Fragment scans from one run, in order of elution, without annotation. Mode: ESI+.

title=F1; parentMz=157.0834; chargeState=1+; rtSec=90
Ion m/z	Relative intensity
157.084	1000
151.959	27
144.965	43
142.077	58
139.076	17
134.004	16
133.949	33
130.064	19
129.069	38
126.955	40
124.106	15
123.965	16
116.881	14
111.079	14
90.988	23
62.928	14
53.948	13
END

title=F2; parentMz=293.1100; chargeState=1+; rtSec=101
Ion m/z	Relative intensity
293.107	1000
283.714	10
275.138	22
275.106	34
265.085	10
263.096	434
262.088	214
261.080	48
257.096	13
253.106	18
252.081	33
249.123	15
247.102	22
243.798	9
225.922	9
222.069	110
176.107	9
159.080	10
141.862	9
137.038	15
132.065	10
100.922	9
END

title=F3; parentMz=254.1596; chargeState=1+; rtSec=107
Ion m/z	Relative intensity
236.162	830
236.128	628
236.091	818
208.095	720
194.081	483
190.085	501
183.901	501
166.911	547
166.084	484
163.095	1000
62.023	412
60.897	396
55.005	409
END

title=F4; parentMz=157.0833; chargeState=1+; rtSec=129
Ion m/z	Relative intensity
157.083	1000
151.959	22
144.965	50
142.077	88
140.827	14
139.037	15
133.949	34
130.064	14
129.070	56
128.061	15
126.955	41
119.022	14
113.022	42
104.863	12
97.064	15
97.027	17
79.875	14
54.083	13
END

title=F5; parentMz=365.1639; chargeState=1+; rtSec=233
Ion m/z	Relative intensity
347.167	1000
337.168	39
320.143	22
319.129	22
265.111	530
247.101	48
237.116	76
226.089	22
220.090	91
154.043	59
126.037	65
123.079	85
122.071	408
116.052	25
END

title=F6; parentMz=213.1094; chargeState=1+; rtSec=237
Ion m/z	Relative intensity
213.109	1000
207.024	9
196.095	15
195.078	11
185.095	36
185.059	10
176.188	8
168.877	10
167.084	20
167.069	16
157.100	19
157.064	15
120.063	9
119.061	9
60.926	8
END

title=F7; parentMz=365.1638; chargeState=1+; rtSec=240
Ion m/z	Relative intensity
347.167	1000
337.168	35
333.145	20
265.111	601
247.101	63
237.116	76
226.089	25
220.090	68
154.043	62
126.037	67
123.079	69
122.071	399
116.052	23
END

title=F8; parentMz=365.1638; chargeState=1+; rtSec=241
Ion m/z	Relative intensity
347.167	1000
337.169	30
265.111	562
247.101	62
237.116	87
226.089	22
220.090	70
154.043	61
126.037	56
123.079	81
122.071	435
116.053	22
END

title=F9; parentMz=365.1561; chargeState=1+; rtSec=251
Ion m/z	Relative intensity
347.167	1000
347.124	48
329.109	23
321.121	41
319.127	45
287.064	23
277.095	66
265.112	164
251.105	20
251.081	22
233.068	53
231.099	29
227.105	20
220.089	41
207.054	32
135.043	30
123.079	72
122.071	183
END

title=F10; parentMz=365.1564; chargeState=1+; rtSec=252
Ion m/z	Relative intensity
365.154	860
347.167	1000
347.123	90
329.108	25
321.123	58
319.127	48
303.128	28
277.097	28
265.111	171
251.080	57
233.091	25
233.071	60
220.092	38
207.053	54
123.079	54
122.071	185
87.921	22
85.029	23
81.952	21
END

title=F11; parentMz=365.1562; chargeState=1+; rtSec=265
Ion m/z	Relative intensity
365.157	1000
349.169	43
347.166	483
347.120	81
332.185	23
329.112	38
329.074	40
321.121	57
319.125	64
314.891	22
301.109	29
301.081	23
287.066	64
277.096	55
273.113	38
265.821	25
265.112	76
255.102	34
251.080	46
234.868	25
233.070	61
229.122	27
217.896	25
213.093	28
149.186	22
140.816	24
123.080	45
122.071	149
END

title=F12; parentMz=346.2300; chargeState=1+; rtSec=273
Ion m/z	Relative intensity
302.989	820
283.897	862
183.074	869
163.039	805
160.970	1000
END

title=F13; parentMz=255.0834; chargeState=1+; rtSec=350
Ion m/z	Relative intensity
255.081	1000
237.090	84
227.142	63
227.106	151
209.132	142
209.094	119
195.116	87
191.106	95
179.190	53
176.184	85
175.175	59
172.155	56
121.065	59
110.071	60
102.998	57
101.057	58
END

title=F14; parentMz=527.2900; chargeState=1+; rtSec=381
Ion m/z	Relative intensity
527.293	1000
526.291	212
END

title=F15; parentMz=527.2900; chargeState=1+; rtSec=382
Ion m/z	Relative intensity
527.293	1000
526.290	321
END

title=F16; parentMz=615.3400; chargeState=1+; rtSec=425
Ion m/z	Relative intensity
615.345	1000
610.350	7
END

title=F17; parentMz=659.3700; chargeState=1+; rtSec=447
Ion m/z	Relative intensity
659.371	1000
658.368	772
END

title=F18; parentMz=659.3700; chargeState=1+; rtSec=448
Ion m/z	Relative intensity
659.371	1000
620.182	6
485.085	9
478.199	6
445.886	6
375.462	6
371.757	6
318.871	6
281.789	6
END

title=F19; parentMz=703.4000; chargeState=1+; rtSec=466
Ion m/z	Relative intensity
703.398	1000
660.278	8
520.122	10
435.427	8
352.651	8
304.154	10
231.241	8
186.877	9
111.142	8
66.977	8
END

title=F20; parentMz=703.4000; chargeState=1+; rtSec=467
Ion m/z	Relative intensity
703.397	585
702.395	1000
END

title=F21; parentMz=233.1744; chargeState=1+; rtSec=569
Ion m/z	Relative intensity
218.073	507
205.103	333
205.086	430
190.184	338
187.147	309
187.111	983
187.074	714
177.090	465
175.111	353
173.132	773
173.096	1000
173.060	472
161.059	316
159.116	973
159.080	603
147.117	376
145.101	878
101.086	303
93.890	285
88.117	310
71.045	299
66.998	255
62.078	253
50.979	298
END

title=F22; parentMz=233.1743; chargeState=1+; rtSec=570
Ion m/z	Relative intensity
218.107	381
215.105	908
215.067	619
205.120	424
205.098	840
203.069	311
191.106	346
187.148	431
187.110	922
187.074	640
181.898	306
173.131	729
173.094	1000
173.060	292
168.102	287
159.116	966
159.079	646
157.056	349
147.079	341
145.158	260
145.100	685
133.100	303
131.085	506
127.114	316
108.128	339
107.979	307
107.084	362
75.905	282
END

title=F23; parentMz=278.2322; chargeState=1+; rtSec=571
Ion m/z	Relative intensity
233.133	1000
207.842	585
191.915	615
157.122	994
146.816	674
110.005	583
106.129	633
75.061	659
57.033	580
53.017	521
END

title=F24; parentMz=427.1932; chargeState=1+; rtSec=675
Ion m/z	Relative intensity
427.194	1000
391.202	174
389.207	139
343.392	23
326.815	24
301.052	28
220.769	23
215.070	24
207.009	26
183.155	25
152.054	27
142.989	25
102.872	25
94.058	26
67.062	21
61.056	22
55.970	24
END

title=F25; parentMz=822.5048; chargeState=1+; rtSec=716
Ion m/z	Relative intensity
815.972	33
738.448	35
652.810	30
521.898	34
452.760	33
423.857	34
362.682	31
355.931	28
315.379	31
303.178	69
259.155	138
241.142	54
215.128	1000
197.116	71
166.991	31
153.003	33
133.084	84
124.944	27
111.118	27
90.936	27
89.918	41
89.059	123
62.951	28
56.043	29
END

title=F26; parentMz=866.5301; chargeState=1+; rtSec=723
Ion m/z	Relative intensity
784.769	59
645.109	62
544.671	52
501.925	61
473.417	55
432.202	64
261.318	50
259.153	141
241.144	57
222.241	58
215.127	1000
163.854	49
154.187	53
133.084	120
130.062	54
125.095	86
124.922	53
102.993	53
89.059	97
84.048	49
71.020	51
63.989	53
END

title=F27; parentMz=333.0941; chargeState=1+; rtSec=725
Ion m/z	Relative intensity
333.096	1000
315.159	55
287.165	52
229.877	53
217.120	52
189.126	42
181.801	44
168.218	49
167.068	156
81.040	41
70.978	43
62.888	42
END

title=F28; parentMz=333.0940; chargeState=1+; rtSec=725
Ion m/z	Relative intensity
333.095	1000
331.240	37
315.156	68
293.132	40
287.161	44
287.126	41
273.146	63
206.199	43
178.226	40
167.066	73
149.058	37
131.085	64
84.112	37
83.047	35
72.964	37
63.922	37
END

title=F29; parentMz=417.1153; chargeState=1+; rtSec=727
Ion m/z	Relative intensity
417.114	1000
325.183	48
300.125	42
258.027	33
257.079	387
235.096	225
227.142	37
211.074	34
183.027	45
171.005	89
167.035	30
157.024	32
149.023	215
139.055	45
133.164	32
117.124	32
101.968	30
101.954	29
97.971	33
96.013	31
END

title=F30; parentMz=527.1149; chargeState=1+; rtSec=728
Ion m/z	Relative intensity
527.116	1000
496.683	54
469.110	579
465.807	55
449.728	59
369.866	57
341.406	53
305.142	47
201.228	56
168.814	56
100.956	54
92.066	49
76.928	49
73.882	62
69.011	55
59.975	46
51.021	54
END

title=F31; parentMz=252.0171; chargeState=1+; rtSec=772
Ion m/z	Relative intensity
248.991	87
247.012	436
231.000	192
229.001	1000
198.142	81
190.068	221
161.842	70
135.124	72
134.923	72
END

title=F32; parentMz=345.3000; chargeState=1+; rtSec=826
Ion m/z	Relative intensity
242.238	1000
241.235	521
240.232	345
END

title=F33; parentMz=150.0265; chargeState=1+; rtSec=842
Ion m/z	Relative intensity
150.027	1000
122.032	129
121.028	15
112.047	6
94.036	5
66.041	7
END

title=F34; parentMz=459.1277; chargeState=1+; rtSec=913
Ion m/z	Relative intensity
401.121	109
383.109	135
349.809	42
293.100	88
273.796	40
235.095	166
217.084	76
216.833	36
207.029	234
191.105	39
186.125	43
185.850	41
175.186	39
165.841	37
149.023	1000
141.848	66
109.865	37
84.030	40
70.012	35
69.069	70
END

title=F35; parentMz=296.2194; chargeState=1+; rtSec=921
Ion m/z	Relative intensity
296.219	1000
262.940	22
226.893	37
185.159	22
173.947	26
125.868	22
94.953	26
85.880	21
56.043	22
END

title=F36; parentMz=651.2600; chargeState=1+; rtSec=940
Ion m/z	Relative intensity
338.126	697
337.123	1000
336.120	718
122.070	25
END

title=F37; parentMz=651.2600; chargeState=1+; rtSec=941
Ion m/z	Relative intensity
338.126	659
337.123	1000
336.120	711
122.071	49
END

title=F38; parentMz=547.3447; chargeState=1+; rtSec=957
Ion m/z	Relative intensity
547.344	1000
487.325	24
403.098	8
383.411	7
372.999	8
355.080	30
347.216	7
323.150	35
283.078	12
247.096	13
225.163	8
207.065	111
189.054	35
149.023	207
90.941	7
74.074	7
72.082	7
60.971	7
END

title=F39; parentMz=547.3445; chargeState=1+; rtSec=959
Ion m/z	Relative intensity
547.344	1000
489.425	9
487.325	23
355.082	31
323.150	31
305.101	10
283.076	16
269.883	9
251.869	10
247.093	10
214.124	7
207.239	8
207.065	109
189.054	57
186.123	9
186.056	8
183.920	8
149.023	230
146.176	8
129.885	7
94.050	8
93.887	8
89.059	13
81.874	8
81.010	9
70.931	9
END

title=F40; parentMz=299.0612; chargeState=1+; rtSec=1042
Ion m/z	Relative intensity
285.025	1000
281.184	357
281.152	577
269.713	424
263.177	380
240.231	543
202.120	355
199.249	353
175.067	341
151.954	331
111.129	336
95.962	325
63.073	366
END

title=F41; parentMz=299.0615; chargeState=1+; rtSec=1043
Ion m/z	Relative intensity
285.028	1000
213.796	254
210.154	329
201.088	252
109.885	238
104.034	237
84.867	270
54.018	203
END

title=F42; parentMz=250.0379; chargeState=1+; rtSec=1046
Ion m/z	Relative intensity
247.057	92
247.011	462
232.751	90
230.817	90
229.001	1000
227.039	276
227.023	354
222.186	90
205.096	320
194.118	109
178.830	87
176.832	92
122.051	95
115.938	94
64.095	94
61.049	75
END

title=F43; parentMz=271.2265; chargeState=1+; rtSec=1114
Ion m/z	Relative intensity
262.170	562
253.158	898
213.127	576
211.111	948
200.258	587
176.176	552
157.101	607
141.158	561
133.152	546
125.871	577
123.161	534
109.101	1000
96.872	603
74.022	586
69.957	473
65.966	603
END

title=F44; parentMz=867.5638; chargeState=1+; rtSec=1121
Ion m/z	Relative intensity
867.564	928
803.244	40
796.544	171
795.544	1000
731.758	45
590.193	39
492.826	43
489.922	41
485.197	41
443.754	38
443.262	47
420.864	67
371.240	38
337.674	46
326.969	40
303.119	39
303.085	40
242.182	46
220.900	45
220.882	36
126.999	38
125.987	42
108.864	48
90.117	42
83.972	37
END

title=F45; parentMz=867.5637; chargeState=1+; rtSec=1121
Ion m/z	Relative intensity
867.563	845
796.541	194
795.542	1000
750.380	36
684.976	49
535.048	36
514.175	36
443.258	55
389.255	40
372.005	39
345.190	41
331.207	59
246.903	35
194.940	31
151.007	52
150.996	32
129.824	36
116.053	36
87.084	29
69.024	35
END

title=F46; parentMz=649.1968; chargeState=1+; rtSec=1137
Ion m/z	Relative intensity
649.199	89
557.191	64
533.885	20
521.281	36
509.195	25
487.324	1000
485.308	84
465.258	55
445.275	29
429.281	214
387.233	99
371.239	67
329.193	37
271.150	96
255.156	50
213.108	74
155.068	93
139.073	128
END

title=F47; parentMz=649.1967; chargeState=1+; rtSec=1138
Ion m/z	Relative intensity
649.196	136
557.190	38
487.324	1000
485.306	69
465.262	53
445.275	41
429.282	171
387.234	74
371.240	66
357.146	23
329.192	36
271.151	91
255.155	39
230.111	21
213.109	45
197.113	32
155.068	95
139.073	123
97.025	27
END

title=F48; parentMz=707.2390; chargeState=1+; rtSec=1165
Ion m/z	Relative intensity
707.240	136
615.241	53
586.604	30
579.322	38
545.365	1000
543.349	86
523.296	54
516.680	32
503.319	51
487.324	191
445.277	92
429.280	60
385.773	29
350.237	31
329.193	72
313.198	33
308.193	30
271.149	56
258.815	28
213.109	122
197.115	54
187.035	28
155.067	80
139.072	126
134.009	28
89.087	30
74.891	32
END

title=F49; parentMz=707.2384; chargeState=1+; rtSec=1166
Ion m/z	Relative intensity
707.242	171
579.320	57
545.365	1000
543.344	55
523.666	24
523.291	47
503.319	50
487.324	205
445.274	78
434.841	24
429.279	60
351.075	25
329.193	101
313.195	55
297.205	26
293.260	26
292.151	23
283.321	24
271.149	61
213.109	125
197.113	49
188.069	23
176.940	24
167.189	25
155.068	91
139.073	133
89.956	24
62.039	23
END

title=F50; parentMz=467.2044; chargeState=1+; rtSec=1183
Ion m/z	Relative intensity
467.205	265
355.079	747
337.068	34
329.101	25
311.090	705
242.954	546
224.943	38
198.964	1000
133.065	32
62.982	30
END

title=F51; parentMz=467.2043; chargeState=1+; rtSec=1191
Ion m/z	Relative intensity
467.205	247
355.079	788
342.269	27
311.089	756
242.954	606
224.945	36
198.964	1000
62.982	42
END

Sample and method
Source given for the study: environmental samples
Mass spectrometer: Q Exactive
Preparation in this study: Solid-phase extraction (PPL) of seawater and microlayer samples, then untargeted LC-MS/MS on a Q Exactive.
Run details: setting: seaspray mesocosm; extract: solid-phase extraction (PPL); material: sea surface microlayer
Project: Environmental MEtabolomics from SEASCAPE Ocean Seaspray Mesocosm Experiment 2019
